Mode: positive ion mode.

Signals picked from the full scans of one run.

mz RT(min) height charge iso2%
177.957 7.05 4.0e3 - -
526.042 7.05 4.1e4 - -
533.306 7.05 7.5e3 2 -
794.991 7.05 5.2e3 2 -
283.175 7.05 4.8e3 - -
291.646 7.05 4.4e3 - -
627.470 7.06 2.3e4 1 -
530.378 7.06 2.2e4 - -
526.183 7.06 1.5e4 - -
184.072 7.06 1.2e4 - -
303.191 7.06 6.6e3 - -
528.918 7.06 5.2e3 - -
839.521 7.06 3.9e3 2 -
546.774 7.06 3.0e4 - -
646.276 7.06 1.5e4 - -
805.024 7.06 1.0e4 2 -
535.357 7.06 9.9e3 2 -
370.365 7.06 8.2e3 1 -
311.163 7.06 7.7e3 2 -
290.665 7.07 2.7e4 2 -
552.332 7.07 1.2e4 2 -
554.334 7.07 9.7e3 2 -
294.187 7.07 9.6e3 2 -
808.025 7.07 7.4e3 1 -
630.307 7.07 5.3e3 - -
546.895 7.07 4.3e3 - -
631.329 7.07 2.5e4 1 -
625.313 7.07 1.5e4 - -
592.346 7.07 1.1e4 1 20
626.301 7.07 9.2e3 1 -
332.624 7.07 7.4e3 2 -
315.650 7.07 6.4e3 2 -
512.414 7.07 4.5e3 1 -
735.417 7.07 4.3e3 1 -
475.281 7.07 4.1e3 - -
323.638 7.08 1.7e4 2 -
614.336 7.08 8.5e3 1 -
647.285 7.08 7.3e3 1 12
630.301 7.08 5.7e3 - -
600.402 7.08 5.1e3 1 -
442.390 7.09 4.5e3 - -
429.317 7.11 3.9e3 - -
413.271 7.11 4.8e3 - -
214.918 7.12 1.3e4 - -
273.646 7.13 9.0e3 - -
441.297 7.13 7.4e3 - -
503.247 7.13 5.1e3 - -
385.287 7.13 4.7e3 - -
297.239 7.13 3.9e3 - -
530.321 7.13 2.4e4 1 -
134.117 7.13 6.7e3 - -
255.945 7.13 4.3e3 - -
367.318 7.14 7.8e3 - -
217.104 7.14 6.1e3 - -
221.120 7.14 5.0e3 2 -
425.266 7.15 3.5e4 1 -
294.670 7.15 2.2e4 2 -
403.284 7.15 1.5e4 1 -
413.220 7.15 1.1e4 1 10
311.257 7.15 1.0e4 1 -
329.267 7.15 6.6e3 1 -
550.623 7.15 9.0e3 - -
634.338 7.15 7.7e3 1 -
184.110 7.15 6.6e3 - -
237.219 7.15 6.3e3 - -
344.260 7.16 9.3e3 1 -
229.139 7.16 4.0e3 - -
488.357 7.17 2.2e4 - -
450.316 7.17 4.7e3 1 -
125.085 7.17 5.3e3 - -
472.362 7.18 3.9e3 - -
341.304 7.19 1.6e4 1 -
564.261 7.19 1.5e4 - -
282.635 7.19 1.2e4 - -
354.293 7.19 4.4e3 - -
548.296 7.20 3.0e4 1 -
409.165 7.20 4.0e3 - -
341.178 7.20 4.3e4 1 -
359.151 7.20 1.1e4 1 -
325.200 7.20 6.6e3 1 26
285.221 7.21 9.4e3 1 -
565.265 7.21 4.4e3 - -
808.582 7.21 4.7e4 1 -
867.542 7.21 1.3e4 1 -
754.534 7.21 8.4e3 1 -
798.535 7.21 6.4e3 - -
832.581 7.21 5.5e3 1 -
893.558 7.21 5.0e3 1 27
766.570 7.21 4.8e3 1 -
741.530 7.21 4.3e3 1 -
666.481 7.21 4.0e3 1 -
780.549 7.22 2.0e4 1 -
502.261 7.22 9.5e3 - -
261.646 7.22 6.7e3 2 -
300.289 7.22 5.9e3 - -
753.585 7.22 4.9e3 - -
751.393 7.22 1.3e4 1 -
467.933 7.22 1.2e4 - -
450.333 7.22 1.0e4 1 -
806.564 7.22 7.3e3 1 -
283.137 7.22 4.7e3 - -
504.779 7.22 4.3e3 1 -
991.581 7.22 3.8e3 1 -
461.234 7.23 4.6e4 1 -
522.247 7.23 2.8e4 1 40
445.268 7.23 2.8e4 1 -
969.595 7.23 2.0e4 1 23
312.327 7.23 2.0e4 1 -
488.538 7.23 1.9e4 - -
448.318 7.23 1.8e4 - -
484.250 7.23 1.6e4 - -
931.648 7.23 1.3e4 1 19
534.303 7.23 1.0e4 1 24
337.272 7.23 9.9e3 1 -
477.315 7.23 8.4e3 2 -
567.271 7.23 7.7e3 - -
282.140 7.23 5.6e3 - -
478.325 7.23 5.5e3 - -
987.566 7.23 5.4e3 1 61
953.626 7.23 5.4e3 1 37
429.780 7.23 5.2e3 2 -
513.262 7.23 5.0e3 2 -
423.288 7.23 4.6e3 - -
259.170 7.23 4.6e3 - -
731.607 7.23 4.4e3 - -
975.606 7.23 4.4e3 1 -
244.654 7.23 4.2e3 - -
490.326 7.24 3.7e4 1 -
295.316 7.24 1.2e4 - -
253.652 7.24 1.2e4 2 -
392.292 7.24 1.2e4 1 -
265.166 7.24 6.1e3 - -
530.359 7.24 4.1e4 1 -
282.143 7.24 5.8e3 - -
271.616 7.24 4.1e3 - -
388.393 7.25 6.4e3 1 -
798.543 7.25 5.8e3 1 -
463.252 7.25 5.6e3 - -
274.168 7.25 4.2e3 - -
733.402 7.25 1.1e4 1 -
379.282 7.25 1.1e4 1 -
274.673 7.26 8.6e3 - -
401.265 7.26 7.9e3 1 -
354.289 7.26 4.4e3 - -
209.120 7.26 4.2e3 2 -
445.119 7.27 5.7e3 1 33
485.112 7.27 2.1e4 1 24
104.106 7.28 1.5e4 - -
496.340 7.28 4.9e3 1 -
279.233 7.29 3.8e4 1 -
482.420 7.29 3.4e4 1 3
317.179 7.29 1.2e4 1 -
335.150 7.29 7.3e3 1 -
538.388 7.30 4.1e3 - -
217.107 7.30 5.3e3 - -
751.410 7.31 9.8e3 1 -
530.293 7.31 4.1e3 1 -
450.299 7.31 4.0e3 - -
514.327 7.32 2.0e4 1 -
265.650 7.32 4.6e3 2 -
189.131 7.32 4.2e3 2 -
423.256 7.33 4.7e3 1 -
377.266 7.33 3.8e4 1 -
337.274 7.33 3.4e4 1 -
263.237 7.33 3.2e4 1 -
439.236 7.33 2.9e4 1 5
197.120 7.33 2.7e4 2 -
355.283 7.33 1.7e4 1 -
536.408 7.33 9.6e3 - -
650.439 7.33 6.4e3 1 -
456.225 7.33 4.8e3 1 -
245.227 7.34 1.7e4 1 -
413.271 7.34 6.6e3 1 -
534.390 7.34 5.1e3 - -
374.258 7.34 4.6e3 2 -
340.396 7.35 8.4e3 - -
427.292 7.35 6.2e3 - -
142.979 7.36 7.5e3 - -
413.263 7.36 7.0e3 1 -
344.260 7.37 1.2e4 1 7
326.305 7.37 8.1e3 1 -
472.363 7.38 4.7e3 - -
361.235 7.39 1.3e4 1 -
217.104 7.40 6.8e3 - -
185.115 7.40 3.9e3 - -
217.107 7.40 6.6e3 - -
143.959 7.40 6.4e3 - -
478.327 7.40 4.7e3 - -
735.416 7.41 2.4e4 1 12
496.340 7.41 1.0e4 1 -
184.985 7.41 9.4e3 - -
149.081 7.41 4.4e3 - -
751.395 7.41 3.8e3 1 -
399.770 7.41 7.8e3 - -
493.330 7.42 1.7e4 - -
229.142 7.42 4.5e3 - -
494.354 7.43 5.4e3 1 -
538.385 7.43 1.3e4 1 -
308.189 7.43 3.9e3 - -
560.371 7.44 5.4e3 - -
369.191 7.44 4.2e3 - -
536.407 7.46 4.9e3 - -
351.218 7.46 2.4e4 1 13
435.180 7.46 9.8e3 1 -
383.165 7.46 5.7e3 1 -
389.168 7.46 4.3e3 - -
452.170 7.46 4.2e3 - -
311.236 7.47 4.4e4 1 -
518.359 7.47 2.0e4 1 7
293.225 7.47 8.6e3 1 -
717.414 7.47 5.3e3 1 -
772.613 7.47 4.2e3 1 -
247.167 7.47 4.2e3 - -
453.158 7.47 3.9e3 - -
259.170 7.47 3.8e3 - -
301.075 7.47 4.6e3 - -
493.319 7.48 1.9e4 - -
383.279 7.48 4.0e3 - -
480.345 7.48 1.5e4 1 -
744.589 7.48 5.7e3 - -
305.246 7.49 1.1e4 - -
679.420 7.49 4.0e3 1 -
562.420 7.49 5.9e3 1 -
427.306 7.49 4.9e3 - -
332.336 7.51 1.3e4 - -
338.346 7.51 8.2e3 - -
310.314 7.51 6.6e3 - -
151.035 7.51 5.4e3 - -
343.286 7.51 1.1e4 - -
256.263 7.52 1.5e4 1 -
427.300 7.52 5.2e3 - -
133.063 7.52 4.1e3 - -
378.298 7.53 4.9e3 - -
381.298 7.53 3.8e3 - -
255.232 7.54 5.5e3 - -
237.222 7.54 4.3e4 - -
352.177 7.54 1.8e4 1 37
311.151 7.54 1.7e4 1 39
334.203 7.54 7.7e3 1 -
238.222 7.54 6.3e3 - -
318.228 7.54 6.2e3 1 -
293.180 7.54 5.1e3 - -
219.210 7.55 1.3e4 1 -
370.277 7.55 7.0e3 - -
742.775 7.55 1.0e4 - -
796.545 7.55 8.3e3 1 -
368.198 7.56 2.1e4 2 -
735.676 7.56 2.0e4 - -
377.181 7.56 1.1e4 2 -
378.181 7.56 5.2e3 2 -
714.737 7.56 2.9e4 1 -
455.180 7.56 2.4e4 1 -
473.411 7.56 1.7e4 - -
159.076 7.56 1.4e4 - -
377.186 7.56 1.1e4 2 -
753.359 7.56 8.7e3 1 -
325.138 7.56 7.5e3 - -
529.256 7.56 6.3e3 1 -
360.209 7.56 4.7e3 2 -
585.317 7.56 4.2e3 1 -
721.185 7.57 1.9e4 - -
804.398 7.57 8.8e3 1 -
757.375 7.58 5.0e3 1 -
484.437 7.58 2.0e4 1 -
717.683 7.58 1.7e4 - -
223.167 7.58 4.9e3 - -
739.396 7.58 4.6e3 - -
131.085 7.58 4.5e3 - -
171.115 7.58 3.9e3 - -
305.562 7.59 4.3e4 1 -
733.381 7.59 3.5e4 1 -
221.154 7.59 3.4e4 - -
327.215 7.59 2.6e4 1 15
259.170 7.59 2.1e4 1 -
583.323 7.59 2.0e4 1 -
235.169 7.59 1.9e4 1 -
118.065 7.59 1.9e4 - -
669.417 7.59 1.8e4 1 9
341.304 7.59 1.7e4 1 -
510.451 7.59 1.7e4 1 -
782.850 7.59 1.5e4 - -
687.389 7.59 1.5e4 1 41
755.536 7.59 1.3e4 - -
731.604 7.59 1.2e4 - -
807.568 7.59 1.1e4 - -
565.313 7.59 1.0e4 1 -
207.136 7.59 9.9e3 1 -
627.533 7.59 8.9e3 1 -
605.549 7.59 8.8e3 1 -
876.569 7.59 6.8e3 1 24
365.162 7.59 6.2e3 - -
245.227 7.59 6.1e3 - -
793.547 7.59 5.6e3 - -
703.844 7.59 5.1e3 - -
203.179 7.59 4.8e3 - -
755.368 7.59 4.7e3 - -
713.445 7.59 4.2e3 - -
135.116 7.59 4.2e3 - -
601.517 7.59 4.0e3 1 -
818.597 7.59 4.0e3 - -
177.162 7.59 3.9e3 - -
270.279 7.59 2.4e4 1 -
766.572 7.59 2.0e4 1 -
850.552 7.59 1.8e4 1 10
184.073 7.59 1.1e4 - -
359.165 7.59 9.9e3 - -
411.181 7.59 9.6e3 - -
603.534 7.59 8.0e3 1 -
740.556 7.59 7.8e3 - -
407.255 7.59 6.7e3 1 -
447.248 7.59 5.9e3 - -
675.430 7.59 5.6e3 1 -
128.061 7.59 5.4e3 - -
417.198 7.59 5.4e3 - -
813.683 7.59 5.0e3 1 -
115.054 7.59 4.9e3 - -
249.185 7.59 4.5e3 - -
645.297 7.59 4.2e3 1 -
706.545 7.59 4.1e3 - -
772.615 7.60 8.7e3 - -
343.788 7.60 5.2e3 - -
734.566 7.60 4.0e3 - -
480.345 7.60 3.6e4 1 7
623.316 7.60 2.2e4 1 -
413.265 7.60 8.3e3 - -
633.519 7.60 4.3e3 1 -
502.329 7.61 6.6e3 1 -
313.273 7.62 4.4e4 1 -
425.286 7.62 9.1e3 1 -
283.282 7.62 4.3e3 - -
217.107 7.63 5.1e3 - -
125.082 7.65 6.2e3 - -
149.081 7.65 4.4e3 - -
182.962 7.65 3.9e3 - -
369.209 7.66 1.7e4 1 -
387.182 7.66 2.1e4 1 35
506.362 7.67 5.6e3 1 -
375.228 7.67 2.2e4 - -
217.107 7.67 4.8e3 - -
443.215 7.68 4.4e3 - -
376.320 7.68 9.1e3 1 -
711.538 7.68 3.9e3 1 -
319.196 7.69 3.4e4 1 -
281.247 7.69 3.0e4 - -
725.830 7.69 2.7e4 1 -
753.585 7.69 2.2e4 - -
740.556 7.69 1.8e4 - -
876.568 7.69 1.6e4 1 22
728.525 7.69 1.2e4 1 -
343.286 7.69 1.1e4 - -
639.391 7.69 9.6e3 1 53
344.243 7.69 9.3e3 1 19
790.559 7.69 7.8e3 1 -
818.599 7.69 7.4e3 1 -
830.564 7.69 6.2e3 1 -
175.147 7.69 6.0e3 - -
820.612 7.69 6.0e3 1 -
469.228 7.69 5.7e3 - -
836.607 7.69 5.6e3 - -
189.164 7.69 5.2e3 - -
303.217 7.69 5.1e3 - -
193.159 7.69 5.0e3 - -
207.174 7.69 4.5e3 - -
149.131 7.69 4.3e3 - -
179.143 7.69 3.9e3 - -
147.116 7.69 3.8e3 - -
850.552 7.69 4.9e4 1 8
782.851 7.69 4.9e4 1 -
832.581 7.69 4.4e4 1 -
766.571 7.69 3.8e4 1 -
794.597 7.69 2.8e4 1 -
325.212 7.69 2.6e4 1 -
798.540 7.69 2.4e4 1 9
834.593 7.69 2.0e4 - -
246.228 7.69 1.5e4 - -
804.551 7.69 1.4e4 1 -
666.482 7.69 1.4e4 1 -
741.537 7.69 1.4e4 1 -
723.494 7.69 1.4e4 - -
793.548 7.69 1.2e4 - -
728.539 7.69 1.2e4 - -
707.376 7.69 1.1e4 1 43
824.552 7.69 9.9e3 1 -
335.163 7.69 9.9e3 1 -
639.385 7.69 9.7e3 1 53
792.585 7.69 9.1e3 - -
393.198 7.69 8.9e3 1 -
848.540 7.69 8.7e3 1 -
808.873 7.69 8.4e3 - -
835.662 7.69 7.9e3 - -
360.221 7.69 7.9e3 - -
816.584 7.69 7.6e3 1 -
341.160 7.69 6.1e3 - -
783.074 7.69 6.1e3 - -
577.520 7.69 5.5e3 - -
822.525 7.69 5.5e3 1 -
461.186 7.69 5.0e3 - -
161.132 7.69 4.9e3 - -
546.487 7.69 4.3e3 1 -
163.148 7.69 4.0e3 - -
